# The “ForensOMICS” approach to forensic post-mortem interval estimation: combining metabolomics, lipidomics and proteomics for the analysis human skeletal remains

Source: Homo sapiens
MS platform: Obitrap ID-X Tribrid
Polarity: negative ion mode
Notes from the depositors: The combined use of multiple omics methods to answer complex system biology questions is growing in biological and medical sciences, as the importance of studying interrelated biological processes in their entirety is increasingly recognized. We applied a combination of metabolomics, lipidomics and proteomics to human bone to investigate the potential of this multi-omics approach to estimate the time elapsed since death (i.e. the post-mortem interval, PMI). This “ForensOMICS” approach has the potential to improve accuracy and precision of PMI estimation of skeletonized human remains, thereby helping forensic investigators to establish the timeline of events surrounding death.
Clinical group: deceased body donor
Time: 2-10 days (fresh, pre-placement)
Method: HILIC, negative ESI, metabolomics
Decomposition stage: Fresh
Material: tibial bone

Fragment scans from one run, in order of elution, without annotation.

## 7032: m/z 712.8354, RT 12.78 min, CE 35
|m/z|intensidade|
|:---|:---|
|104.9249|20.2|
|112.1337|16.9|
|135.0075|21.2|
|161.9631|17.7|
|174.1785|24.6|
|174.9486|23.3|
|174.9565|85.5|
|182.1075|19.7|
|214.2145|17.0|
|304.9145|100.0|
|372.8995|22.2|
|385.8035|18.3|
|440.8896|24.5|

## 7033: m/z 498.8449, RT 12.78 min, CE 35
|m/z|intensidade|
|:---|:---|
|84.0128|21.1|
|145.8167|19.5|
|155.0238|20.6|
|158.9776|58.5|
|164.9265|72.2|
|174.9551|45.7|
|279.7181|19.7|
|290.2419|19.2|
|294.8832|100.0|
|304.9123|31.9|
|333.3588|19.9|
|360.0937|23.9|
|437.1519|21.8|
|466.4696|20.3|

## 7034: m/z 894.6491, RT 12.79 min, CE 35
|m/z|intensidade|
|:---|:---|
|93.8764|45.8|
|103.1062|64.8|
|144.8938|69.2|
|556.0993|100.0|
|636.6622|98.7|

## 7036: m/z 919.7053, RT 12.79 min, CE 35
|m/z|intensidade|
|:---|:---|
|199.1989|2.2|
|403.8797|2.6|
|438.8541|2.5|
|611.5122|2.5|
|648.8401|2.2|
|741.6049|18.7|
|742.6063|27.0|
|743.6062|100.0|
|771.5459|2.3|
|874.6932|2.4|
|875.7019|54.4|

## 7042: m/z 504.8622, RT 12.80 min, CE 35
|m/z|intensidade|
|:---|:---|
|151.9899|21.4|
|164.9264|100.0|
|174.9551|70.9|
|232.9136|48.3|
|267.0795|16.1|

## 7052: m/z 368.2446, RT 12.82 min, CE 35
|m/z|intensidade|
|:---|:---|
|82.0014|64.6|
|224.0761|100.0|
|239.7779|71.2|

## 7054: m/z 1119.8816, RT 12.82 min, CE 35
|m/z|intensidade|
|:---|:---|
|116.1046|21.8|
|138.9553|24.4|
|152.9031|19.8|
|185.1619|25.4|
|194.1442|24.2|
|235.2441|24.5|
|330.3063|29.7|
|406.2717|25.8|
|433.0490|25.4|
|552.6766|30.2|
|561.1242|27.8|
|665.4531|27.3|
|899.2553|28.3|
|942.7830|100.0|

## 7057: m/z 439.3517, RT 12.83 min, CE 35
|m/z|intensidade|
|:---|:---|
|77.9721|82.7|
|130.0771|93.3|
|170.9579|86.3|
|171.1097|92.3|
|211.8394|79.5|
|331.4026|100.0|
|340.9780|86.0|
|344.7360|96.9|

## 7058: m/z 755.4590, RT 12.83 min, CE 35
|m/z|intensidade|
|:---|:---|
|207.0200|85.7|
|327.1026|84.7|
|354.3791|88.3|
|554.5679|100.0|

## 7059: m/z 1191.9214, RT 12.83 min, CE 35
|m/z|intensidade|
|:---|:---|
|132.1700|38.5|
|133.9502|28.3|
|145.0916|28.3|
|295.0493|39.1|
|372.2322|37.8|
|381.9914|34.8|
|414.7233|42.9|
|427.9890|38.9|
|462.3369|45.3|
|478.7722|41.2|
|642.7423|37.9|
|1013.8154|71.2|
|1023.6252|41.5|
|1055.8663|100.0|

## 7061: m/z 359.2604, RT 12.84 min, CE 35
|m/z|intensidade|
|:---|:---|
|161.9171|32.4|
|173.9539|27.1|
|331.2652|100.0|
|337.9914|31.0|
|346.1021|30.7|

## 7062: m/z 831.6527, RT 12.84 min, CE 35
|m/z|intensidade|
|:---|:---|
|110.0219|49.2|
|131.9619|65.2|
|138.0514|75.3|
|141.0352|74.2|
|151.8604|69.8|
|207.9234|90.3|
|342.1163|76.3|
|362.0372|83.3|
|557.1237|100.0|
|673.2716|92.0|

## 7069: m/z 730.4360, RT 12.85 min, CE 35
|m/z|intensidade|
|:---|:---|
|110.9124|50.4|
|135.1732|54.8|
|135.8828|60.5|
|140.9323|62.7|
|147.8566|68.8|
|166.0701|62.4|
|176.0680|70.0|
|252.1116|80.2|
|418.6962|98.5|
|502.1178|92.3|
|565.9584|100.0|
|595.6702|86.4|
|596.3808|96.5|
|624.1260|85.0|

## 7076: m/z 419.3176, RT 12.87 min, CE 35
|m/z|intensidade|
|:---|:---|
|64.0181|50.7|
|93.9011|49.9|
|196.8390|44.8|
|226.2379|49.4|
|357.2817|100.0|

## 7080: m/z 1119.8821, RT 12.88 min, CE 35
|m/z|intensidade|
|:---|:---|
|287.2678|18.9|
|307.9342|18.1|
|433.9216|18.7|
|518.5786|19.0|
|590.0049|20.2|
|605.1320|18.8|
|763.9960|18.4|
|816.2115|17.1|
|941.7783|100.0|
|1111.9768|17.6|

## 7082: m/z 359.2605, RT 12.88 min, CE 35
|m/z|intensidade|
|:---|:---|
|164.9264|22.3|
|229.0123|19.0|
|309.1674|18.9|
|331.2656|100.0|

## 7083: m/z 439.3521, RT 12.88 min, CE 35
|m/z|intensidade|
|:---|:---|
|66.0211|94.1|
|107.1352|96.5|
|215.9283|100.0|
|276.1906|85.7|
|285.0796|92.1|
|347.6568|98.4|

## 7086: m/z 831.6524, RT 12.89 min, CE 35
|m/z|intensidade|
|:---|:---|
|100.0833|53.3|
|103.1002|67.3|
|186.1996|82.1|
|380.9071|88.2|
|646.0287|100.0|
|674.4937|99.8|

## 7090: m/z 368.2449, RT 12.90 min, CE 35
|m/z|intensidade|
|:---|:---|
|94.9577|42.7|
|224.0761|100.0|
|228.9442|46.9|
|268.0640|48.1|
|296.0962|80.5|
|319.8217|55.6|
|324.0929|60.9|

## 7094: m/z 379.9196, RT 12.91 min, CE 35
|m/z|intensidade|
|:---|:---|
|75.0623|30.8|
|75.9155|29.8|
|82.8709|28.4|
|146.9608|35.3|
|159.0863|26.2|
|162.1716|27.6|
|172.8350|27.3|
|174.9552|100.0|
|175.9585|68.2|
|221.1192|25.8|
|243.9465|33.0|
|275.1085|25.6|
|294.9942|28.5|

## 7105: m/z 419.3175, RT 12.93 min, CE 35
|m/z|intensidade|
|:---|:---|
|84.9710|8.3|
|96.8517|8.0|
|106.9371|8.2|
|113.2580|8.1|
|125.2712|8.6|
|139.5831|8.9|
|139.7775|8.3|
|173.4080|100.0|
|223.5648|7.8|
|357.2812|20.2|

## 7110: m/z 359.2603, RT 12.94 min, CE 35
|m/z|intensidade|
|:---|:---|
|154.8974|51.6|
|164.9263|50.0|
|174.9547|20.1|
|236.1862|21.5|
|331.2655|100.0|
|357.2071|20.2|

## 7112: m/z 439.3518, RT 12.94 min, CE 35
|m/z|intensidade|
|:---|:---|
|102.0110|31.5|
|166.9234|100.0|
|174.9548|36.1|
|234.9100|38.7|

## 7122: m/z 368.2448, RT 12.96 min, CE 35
|m/z|intensidade|
|:---|:---|
|74.9570|32.7|
|76.9324|31.9|
|81.9831|35.5|
|86.0629|37.5|
|175.8218|36.1|
|224.0759|86.8|
|296.0966|61.0|
|314.8545|36.8|
|324.0917|100.0|
|345.3400|41.0|

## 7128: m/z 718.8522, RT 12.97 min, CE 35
|m/z|intensidade|
|:---|:---|
|111.9053|27.2|
|174.9562|100.0|
|242.9436|31.3|
|254.7793|29.4|
|316.9518|30.6|
|375.1086|32.0|
|377.8276|32.6|
|378.9185|40.0|
|552.6609|28.8|
|648.0515|25.9|
|672.3619|32.4|

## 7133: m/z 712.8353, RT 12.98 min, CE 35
|m/z|intensidade|
|:---|:---|
|135.0882|22.5|
|174.9562|71.1|
|231.1049|17.3|
|268.9402|16.7|
|304.9145|100.0|
|440.8889|25.5|
|495.8049|20.7|
|604.8152|18.2|

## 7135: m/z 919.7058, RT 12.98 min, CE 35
|m/z|intensidade|
|:---|:---|
|610.5102|3.2|
|628.5204|2.6|
|741.6042|20.6|
|742.6066|100.0|
|874.7024|41.0|

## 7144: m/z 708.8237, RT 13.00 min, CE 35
|m/z|intensidade|
|:---|:---|
|164.9270|100.0|
|174.9559|89.5|
|178.1271|37.2|
|189.0668|35.4|
|201.9519|41.6|
|232.8589|48.1|
|300.9028|50.7|
|368.8900|85.3|
|379.9562|41.2|
|636.9389|38.7|
|671.5059|44.2|

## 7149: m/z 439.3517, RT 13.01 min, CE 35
|m/z|intensidade|
|:---|:---|
|81.9808|22.9|
|86.8735|24.2|
|90.1058|22.7|
|116.9729|22.0|
|138.9285|28.2|
|166.9233|100.0|
|174.9549|64.0|
|221.7416|22.6|
|232.0795|23.3|
|234.9102|56.2|
|301.7506|27.7|
|320.6726|24.6|
|361.2034|26.4|
|371.0293|31.0|

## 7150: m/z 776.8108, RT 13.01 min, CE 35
|m/z|intensidade|
|:---|:---|
|105.9482|27.4|
|109.8697|26.6|
|112.9482|37.3|
|116.9178|28.3|
|135.9171|34.5|
|164.9259|51.4|
|174.9550|100.0|
|184.0232|50.0|
|368.8866|58.5|
|540.3535|57.0|
|707.3763|70.5|

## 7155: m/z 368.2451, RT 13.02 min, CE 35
|m/z|intensidade|
|:---|:---|
|107.9380|32.4|
|122.0560|29.5|
|150.9716|29.4|
|185.8224|31.3|
|196.2281|33.9|
|199.0451|51.7|
|224.0756|88.3|
|245.2124|31.5|
|257.1924|31.3|
|268.0646|37.3|
|296.0965|69.1|
|324.0918|100.0|

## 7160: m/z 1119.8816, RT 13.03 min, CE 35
|m/z|intensidade|
|:---|:---|
|154.8079|6.9|
|188.1268|9.6|
|215.1229|7.5|
|412.2555|9.1|
|455.2641|10.4|
|473.9572|9.6|
|941.7767|19.3|
|942.7838|100.0|

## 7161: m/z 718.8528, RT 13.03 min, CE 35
|m/z|intensidade|
|:---|:---|
|102.0153|15.7|
|174.9562|100.0|
|193.0261|15.0|
|242.9429|24.2|
|310.9307|23.3|
|378.9184|27.1|
|522.6310|16.0|
|559.3945|15.0|
|581.4290|14.2|

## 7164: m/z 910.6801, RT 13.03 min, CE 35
|m/z|intensidade|
|:---|:---|
|93.0012|41.9|
|105.8584|100.0|
|115.8674|51.6|
|134.9952|58.6|
|177.1269|69.6|
|185.8963|75.1|
|196.8144|71.5|
|218.0817|72.2|
|567.1100|95.6|
|661.5886|88.9|
|718.1191|91.3|

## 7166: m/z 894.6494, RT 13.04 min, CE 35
|m/z|intensidade|
|:---|:---|
|99.9730|52.6|
|144.0680|68.3|
|250.2367|72.1|
|251.2448|74.7|
|289.0604|86.1|
|290.8156|72.0|
|880.7129|100.0|

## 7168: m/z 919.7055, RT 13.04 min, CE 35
|m/z|intensidade|
|:---|:---|
|610.5102|3.6|
|741.6048|20.1|
|742.6069|100.0|
|760.6187|3.2|
|874.7027|58.7|

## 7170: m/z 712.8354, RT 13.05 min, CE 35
|m/z|intensidade|
|:---|:---|
|112.9859|18.1|
|113.0349|17.3|
|129.1650|16.6|
|130.8753|16.5|
|174.9562|67.4|
|194.1017|20.9|
|277.1488|17.2|
|304.9144|100.0|
|372.9026|48.2|
|383.8496|21.8|
|440.8893|41.4|
|451.8215|17.3|

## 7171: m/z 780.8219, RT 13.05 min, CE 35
|m/z|intensidade|
|:---|:---|
|119.9365|28.3|
|174.9551|66.7|
|212.9322|35.9|
|304.9123|100.0|
|372.8980|45.0|
|409.3936|40.5|
|440.8869|42.2|
|622.4330|38.7|
|634.7146|45.9|

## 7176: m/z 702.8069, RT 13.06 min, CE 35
|m/z|intensidade|
|:---|:---|
|105.9090|47.7|
|130.8416|42.4|
|164.9271|43.1|
|174.9557|94.7|
|294.8855|76.3|
|304.9142|100.0|
|430.8588|60.3|
|498.9950|49.0|
|610.6874|44.3|

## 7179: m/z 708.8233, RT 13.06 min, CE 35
|m/z|intensidade|
|:---|:---|
|101.0988|31.4|
|105.8480|51.3|
|114.1454|38.2|
|133.9380|37.0|
|161.2063|41.3|
|164.9274|100.0|
|174.9557|70.2|
|232.9141|55.2|
|242.9426|43.8|
|254.9209|38.9|
|258.7087|31.8|
|293.1350|37.6|
|350.3403|35.9|
|368.8905|82.0|

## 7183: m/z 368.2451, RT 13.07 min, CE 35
|m/z|intensidade|
|:---|:---|
|91.8587|32.1|
|105.8681|38.8|
|128.0646|31.6|
|136.0833|32.4|
|224.0762|56.3|
|296.0961|66.1|
|324.0917|100.0|

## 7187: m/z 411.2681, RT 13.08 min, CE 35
|m/z|intensidade|
|:---|:---|
|78.9183|100.0|
|99.0780|74.7|
|150.1522|64.7|
|158.8204|56.8|
|227.7467|63.7|
|344.1572|72.3|

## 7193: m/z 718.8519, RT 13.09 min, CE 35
|m/z|intensidade|
|:---|:---|
|109.1216|18.9|
|174.9562|100.0|
|242.9301|22.3|
|242.9427|34.8|
|259.9601|18.7|
|266.9856|18.8|
|280.1545|22.8|
|326.2621|18.2|
|350.7719|21.6|
|378.9190|24.6|
|436.9823|23.2|
|453.9371|20.6|

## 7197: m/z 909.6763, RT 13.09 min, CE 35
|m/z|intensidade|
|:---|:---|
|125.1227|11.4|
|224.2159|15.3|
|254.0836|18.8|
|282.1580|16.2|
|486.5214|21.4|
|776.5514|22.2|
|866.5954|100.0|

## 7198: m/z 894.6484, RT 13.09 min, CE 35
|m/z|intensidade|
|:---|:---|
|104.0144|53.7|
|109.9174|50.7|
|112.8828|47.9|
|115.1513|62.5|
|614.0710|82.3|
|649.9924|100.0|
|878.8850|99.2|

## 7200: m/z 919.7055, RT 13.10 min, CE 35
|m/z|intensidade|
|:---|:---|
|610.5103|2.7|
|628.5203|2.2|
|741.6043|19.6|
|742.6068|100.0|
|760.6151|2.8|
|874.7028|38.5|

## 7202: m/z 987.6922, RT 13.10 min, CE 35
|m/z|intensidade|
|:---|:---|
|112.9848|4.8|
|233.7631|2.6|
|285.2642|2.3|
|444.9722|2.5|
|775.4378|2.2|
|802.1578|2.9|
|809.2681|2.4|
|941.6917|2.2|
|941.7800|100.0|

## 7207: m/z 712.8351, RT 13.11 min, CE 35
|m/z|intensidade|
|:---|:---|
|143.8408|16.1|
|174.9562|67.5|
|268.9734|14.4|
|304.9145|100.0|
|312.9014|13.3|
|321.1035|15.6|
|440.8877|23.7|

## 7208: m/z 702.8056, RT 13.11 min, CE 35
|m/z|intensidade|
|:---|:---|
|101.8931|39.7|
|156.1847|50.0|
|164.9273|58.4|
|165.9923|42.0|
|174.9559|46.1|
|181.9727|39.9|
|270.1922|40.2|
|294.8846|90.7|
|298.8640|41.1|
|304.9144|100.0|
|345.8391|46.8|
|489.8987|42.9|
|526.6817|45.3|
|584.6479|42.7|

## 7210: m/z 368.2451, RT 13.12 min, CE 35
|m/z|intensidade|
|:---|:---|
|76.0100|37.6|
|80.9707|34.3|
|81.9248|35.6|
|82.9155|59.0|
|90.0564|39.1|
|99.8835|37.7|
|134.1694|39.9|
|169.8673|37.1|
|188.7997|41.1|
|224.0760|70.2|
|268.0654|42.4|
|324.0914|100.0|
|333.1368|42.4|
|349.0594|38.8|

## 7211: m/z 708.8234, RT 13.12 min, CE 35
|m/z|intensidade|
|:---|:---|
|136.9871|26.6|
|156.8214|25.3|
|164.9274|100.0|
|174.9561|57.5|
|182.7823|23.4|
|193.1687|26.9|
|232.9145|30.6|
|287.3265|25.0|
|364.6852|23.8|
|368.6732|29.7|
|368.8892|33.2|
|573.5967|26.6|

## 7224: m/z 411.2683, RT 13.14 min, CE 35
|m/z|intensidade|
|:---|:---|
|78.9183|100.0|
|80.0877|43.7|
|146.8481|41.2|
|188.8384|46.4|
|201.2350|42.9|
|246.0847|41.9|
|359.2462|43.1|

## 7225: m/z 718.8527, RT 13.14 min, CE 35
|m/z|intensidade|
|:---|:---|
|159.9870|23.7|
|174.9562|100.0|
|178.9461|24.4|
|242.9433|37.4|
|301.7298|20.5|
|310.9311|39.2|
|332.1252|24.1|
|359.0917|22.3|
|378.9190|27.1|
|648.7684|22.6|

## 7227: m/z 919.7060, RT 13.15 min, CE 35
|m/z|intensidade|
|:---|:---|
|610.5103|4.6|
|628.5222|2.5|
|741.6041|24.1|
|742.6068|100.0|
|874.7027|47.9|

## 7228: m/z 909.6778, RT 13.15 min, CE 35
|m/z|intensidade|
|:---|:---|
|115.0237|48.0|
|126.1061|57.6|
|150.1684|72.4|
|361.1909|95.1|
|514.9403|100.0|
|542.8459|86.6|
|607.6281|90.0|

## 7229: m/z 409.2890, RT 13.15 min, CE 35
|m/z|intensidade|
|:---|:---|
|80.2907|23.5|
|99.7785|21.2|
|105.8032|22.4|
|106.3271|21.0|
|173.4018|100.0|
|173.4105|78.9|
|196.6840|26.1|

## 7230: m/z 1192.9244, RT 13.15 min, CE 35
|m/z|intensidade|
|:---|:---|
|114.1373|19.2|
|132.8354|19.7|
|146.8978|22.0|
|187.1700|23.7|
|264.0880|26.3|
|720.2842|31.5|
|826.6204|32.8|
|938.7903|34.0|
|952.4786|34.6|
|1014.8259|64.6|
|1056.8665|100.0|

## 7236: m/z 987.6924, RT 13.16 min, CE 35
|m/z|intensidade|
|:---|:---|
|112.9848|3.8|
|218.7546|2.1|
|270.9454|2.2|
|377.0071|2.2|
|402.2751|2.1|
|413.2315|2.3|
|529.4445|2.3|
|550.7965|2.2|
|687.4833|3.0|
|941.7790|100.0|

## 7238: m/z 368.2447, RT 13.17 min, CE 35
|m/z|intensidade|
|:---|:---|
|105.9203|38.0|
|118.9603|25.6|
|164.1569|23.6|
|224.0759|44.3|
|240.8321|27.6|
|296.0964|62.4|
|324.0909|100.0|

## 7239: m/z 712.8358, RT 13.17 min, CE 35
|m/z|intensidade|
|:---|:---|
|81.8905|19.0|
|108.0729|18.7|
|174.9562|100.0|
|304.9143|85.1|
|351.2724|20.3|
|372.9021|42.7|
|440.8889|35.3|
|485.2801|25.1|
|512.2001|22.0|

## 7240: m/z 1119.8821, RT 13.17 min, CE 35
|m/z|intensidade|
|:---|:---|
|109.0065|3.7|
|123.9824|4.0|
|148.8142|5.0|
|168.1860|4.6|
|178.8705|5.3|
|185.0531|5.6|
|186.8448|5.3|
|340.9294|6.8|
|793.7231|7.3|
|941.7788|100.0|
|1055.8705|10.4|

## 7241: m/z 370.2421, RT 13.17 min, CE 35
|m/z|intensidade|
|:---|:---|
|68.9952|66.1|
|105.9993|31.9|
|112.9848|100.0|
|131.8627|32.1|
|143.9316|31.2|
|233.9439|33.0|
|247.1972|34.9|
|325.9823|40.7|

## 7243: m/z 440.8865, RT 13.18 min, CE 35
|m/z|intensidade|
|:---|:---|
|69.9626|4.9|
|107.0384|6.1|
|146.9601|28.5|
|146.9659|5.1|
|174.9549|100.0|
|194.9971|5.7|
|304.9120|74.4|
|344.8137|5.6|

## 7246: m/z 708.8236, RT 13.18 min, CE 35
|m/z|intensidade|
|:---|:---|
|98.1312|28.8|
|164.9273|73.8|
|165.0352|33.5|
|174.9561|100.0|
|210.1145|31.5|
|242.9436|34.6|
|368.8867|36.6|
|537.4108|34.0|
|595.7491|31.7|
|662.2946|35.5|

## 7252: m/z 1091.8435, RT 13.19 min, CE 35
|m/z|intensidade|
|:---|:---|
|105.9197|77.3|
|105.9245|68.9|
|129.9072|70.6|
|143.9835|79.0|
|225.7958|83.6|
|244.0603|89.7|
|271.2983|100.0|
|431.4324|95.2|

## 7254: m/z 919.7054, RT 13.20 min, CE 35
|m/z|intensidade|
|:---|:---|
|610.5101|3.8|
|628.5193|2.5|
|741.6041|19.8|
|742.6068|100.0|
|874.7021|39.8|

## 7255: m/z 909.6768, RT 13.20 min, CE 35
|m/z|intensidade|
|:---|:---|
|99.8859|64.9|
|105.1211|53.4|
|106.8861|55.6|
|125.0439|65.0|
|127.9749|73.9|
|215.1420|89.7|
|227.0324|93.9|
|353.0537|100.0|

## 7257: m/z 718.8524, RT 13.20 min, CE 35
|m/z|intensidade|
|:---|:---|
|91.9590|16.1|
|105.1107|14.5|
|139.0224|14.9|
|143.1603|14.2|
|174.9562|100.0|
|242.9433|31.3|
|310.9318|20.6|
|378.9182|23.1|
|407.0119|16.4|

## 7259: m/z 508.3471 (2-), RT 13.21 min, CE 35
|m/z|intensidade|
|:---|:---|
|105.8037|4.0|
|146.9604|5.9|
|173.3994|6.6|
|173.4085|29.6|
|174.9549|51.9|
|193.5138|4.3|
|207.6063|4.3|
|303.1251|4.6|
|304.9120|100.0|
|307.7014|4.3|
|354.8084|5.1|
|372.8997|10.9|
|400.4001|4.7|
|722.0694|5.4|

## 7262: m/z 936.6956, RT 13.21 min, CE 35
|m/z|intensidade|
|:---|:---|
|101.9911|58.8|
|225.0632|94.9|
|255.8438|100.0|
|307.9207|91.7|
|342.8008|97.5|
|361.3282|92.2|
|456.3789|95.6|
|559.4598|96.6|

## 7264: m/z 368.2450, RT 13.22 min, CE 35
|m/z|intensidade|
|:---|:---|
|63.9285|23.6|
|224.0760|48.9|
|296.0970|36.3|
|324.0913|100.0|
|341.3709|23.1|

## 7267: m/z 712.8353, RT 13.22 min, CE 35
|m/z|intensidade|
|:---|:---|
|89.8898|14.4|
|174.9562|52.4|
|213.0592|14.6|
|304.9148|100.0|
|372.9002|21.5|
|418.6730|16.8|
|560.2112|16.8|
|655.2609|19.5|

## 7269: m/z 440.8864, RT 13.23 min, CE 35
|m/z|intensidade|
|:---|:---|
|111.9780|5.0|
|146.9603|24.7|
|174.9551|100.0|
|286.2709|5.2|
|304.9123|84.2|
|429.0437|5.9|

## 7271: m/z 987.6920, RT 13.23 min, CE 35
|m/z|intensidade|
|:---|:---|
|112.9848|3.1|
|226.7539|2.3|
|614.0502|2.4|
|687.4821|3.2|
|748.8510|2.2|
|796.6450|2.6|
|819.5811|3.2|
|923.7699|3.0|
|941.7797|100.0|

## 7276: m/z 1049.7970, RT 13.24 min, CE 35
|m/z|intensidade|
|:---|:---|
|105.8581|62.4|
|105.8792|51.8|
|144.1812|69.4|
|150.0311|72.0|
|507.0378|83.8|
|521.4176|94.9|
|666.4503|100.0|
|931.4388|88.5|

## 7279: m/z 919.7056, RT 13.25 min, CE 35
|m/z|intensidade|
|:---|:---|
|610.5101|3.8|
|741.6044|23.3|
|742.6066|100.0|
|874.7024|50.1|

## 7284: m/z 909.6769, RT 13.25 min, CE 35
|m/z|intensidade|
|:---|:---|
|110.0147|51.8|
|136.0054|72.7|
|166.8808|69.5|
|172.9245|66.2|
|243.9518|75.3|
|433.1692|95.3|
|488.9846|82.4|
|516.2092|82.1|
|558.8004|100.0|
|588.8303|98.9|

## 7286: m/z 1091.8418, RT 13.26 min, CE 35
|m/z|intensidade|
|:---|:---|
|142.0855|80.8|
|264.7695|75.6|
|321.2893|93.2|
|357.9000|81.2|
|379.9545|90.0|
|479.5404|91.8|
|579.8792|100.0|

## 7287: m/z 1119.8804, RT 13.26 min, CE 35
|m/z|intensidade|
|:---|:---|
|132.9933|4.3|
|140.1776|4.5|
|141.9221|4.4|
|174.8642|5.2|
|180.2089|5.4|
|225.7645|5.3|
|275.9786|6.0|
|381.7116|5.8|
|594.4736|6.2|
|778.1003|5.5|
|838.2342|6.7|
|941.7801|100.0|
|1055.8684|11.2|

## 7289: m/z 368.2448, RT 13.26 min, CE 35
|m/z|intensidade|
|:---|:---|
|155.0359|20.4|
|156.9974|21.5|
|224.0757|46.1|
|296.0955|21.6|
|324.0914|100.0|

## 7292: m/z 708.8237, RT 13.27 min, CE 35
|m/z|intensidade|
|:---|:---|
|85.9458|23.3|
|140.8228|27.7|
|164.9273|43.6|
|174.9563|100.0|
|186.9480|25.3|
|191.1128|28.4|
|232.9141|32.0|
|256.9026|27.0|
|300.9017|39.3|
|301.2517|29.1|
|368.8895|37.5|
|516.0612|28.8|

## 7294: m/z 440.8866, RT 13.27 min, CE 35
|m/z|intensidade|
|:---|:---|
|82.1025|5.6|
|90.9327|5.3|
|105.9034|8.4|
|146.9603|39.4|
|174.9550|100.0|
|175.0636|6.0|
|192.8367|5.0|
|304.9124|91.0|
|314.0316|5.3|
|431.0204|5.2|

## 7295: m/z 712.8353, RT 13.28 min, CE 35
|m/z|intensidade|
|:---|:---|
|85.0935|14.5|
|122.1145|15.6|
|174.9563|76.8|
|256.3058|18.3|
|304.9147|100.0|
|318.1036|17.6|
|325.0070|17.4|
|372.9010|36.1|
|413.8061|17.2|
|440.8889|31.0|

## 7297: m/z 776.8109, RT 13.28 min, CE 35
|m/z|intensidade|
|:---|:---|
|102.8639|35.5|
|143.9692|40.4|
|145.8177|42.8|
|164.9259|49.3|
|174.9547|100.0|
|232.9127|57.0|
|236.0924|49.1|
|253.3183|47.4|
|319.9957|79.0|
|368.8869|86.9|
|433.2227|59.7|
|623.6829|66.2|

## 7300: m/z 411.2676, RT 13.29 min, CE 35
|m/z|intensidade|
|:---|:---|
|78.9184|100.0|
|139.0060|54.1|
|157.9398|48.4|
|175.8165|56.4|
|281.7455|60.1|

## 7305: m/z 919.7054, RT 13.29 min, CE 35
|m/z|intensidade|
|:---|:---|
|610.5117|4.0|
|741.6044|21.4|
|742.6066|100.0|
|874.7026|43.2|

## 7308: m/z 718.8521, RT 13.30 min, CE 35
|m/z|intensidade|
|:---|:---|
|155.0306|25.1|
|174.9562|100.0|
|185.9487|23.2|
|212.7691|23.6|
|242.9436|45.5|
|310.9306|39.9|
|378.9185|32.3|
|456.2384|29.0|
|556.3815|27.3|
|673.5369|27.7|

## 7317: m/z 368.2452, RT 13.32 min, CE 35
|m/z|intensidade|
|:---|:---|
|161.9138|36.5|
|183.0501|45.1|
|205.8446|39.8|
|215.0080|38.6|
|224.0755|54.8|
|262.3036|41.0|
|265.0429|37.1|
|296.0966|56.9|
|324.0914|100.0|
|339.8990|39.7|

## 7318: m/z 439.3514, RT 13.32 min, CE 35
|m/z|intensidade|
|:---|:---|
|76.8771|21.5|
|166.9232|100.0|
|174.9551|55.4|
|175.0790|24.8|
|208.8991|23.8|
|234.9105|36.5|
|260.8966|22.3|
|341.8935|20.7|

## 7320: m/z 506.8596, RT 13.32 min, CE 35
|m/z|intensidade|
|:---|:---|
|93.0518|21.3|
|124.8864|24.3|
|146.9603|24.5|
|164.9264|34.7|
|166.9235|100.0|
|174.1116|22.1|
|174.9553|47.2|
|197.2365|22.1|
|221.0796|25.8|
|254.1041|23.4|
|386.0892|20.8|

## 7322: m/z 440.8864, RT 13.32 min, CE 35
|m/z|intensidade|
|:---|:---|
|73.0629|5.3|
|146.9603|33.3|
|174.9550|100.0|
|186.8317|5.1|
|211.2377|4.6|
|228.7771|5.2|
|234.8375|4.9|
|273.7715|4.9|
|304.9124|85.1|
|313.7993|5.2|
|315.1097|4.7|
|384.6993|5.0|
